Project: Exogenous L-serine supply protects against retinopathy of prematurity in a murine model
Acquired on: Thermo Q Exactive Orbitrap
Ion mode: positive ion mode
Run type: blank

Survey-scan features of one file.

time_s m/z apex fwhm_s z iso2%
1019 372.1495 2.2e4 45 - -
1019 84.4289 7.0e3 30 - -
1019 292.1202 6.8e3 96 - -
1020 322.8251 2.9e4 49 - -
1020 190.1262 9.6e3 35 - -
1020 200.0078 9.1e3 147 - -
1020 338.7991 8.2e3 60 - -
1020 112.0758 6.5e3 118 - -
1020 262.0766 6.1e3 20 - -
1022 210.0966 1.1e4 46 - -
1022 344.8070 8.7e3 37 - -
1022 200.1275 6.9e3 27 - -
1023 120.0808 8.9e3 100 - -
1023 328.8331 8.2e3 41 - -
1023 140.0816 6.3e3 35 - -
1023 299.2572 6.0e3 27 - -
1024 316.2837 7.2e3 103 - -
1024 203.1384 6.5e3 99 - -
1024 313.2841 6.5e3 8 - -
1027 145.0132 2.2e4 10 - -
1027 112.0395 5.9e3 52 - -
1028 162.1121 6.2e3 24 - -
1028 78.3382 5.8e3 21 - -
1030 74.1087 1.0e4 19 - -
1030 303.1181 6.3e3 10 - -
1031 145.0969 6.1e3 19 - -
1033 336.9142 3.8e4 15 - -
1033 363.8515 8.4e3 11 - -
1033 204.0432 6.3e3 110 - -
1034 144.9506 2.1e4 33 - -
1034 341.8697 1.6e4 14 - -
1034 319.8876 1.6e4 15 - -
1035 117.1023 2.1e4 239 - -
1035 175.1436 7.0e3 130 - -
1038 184.0600 7.0e3 123 - -
1039 145.0137 2.2e4 33 - -
1039 74.1085 1.3e4 29 - -
1039 217.9496 6.2e3 19 - -
1041 353.9351 5.9e3 18 - -
1043 298.9018 1.7e4 248 - -
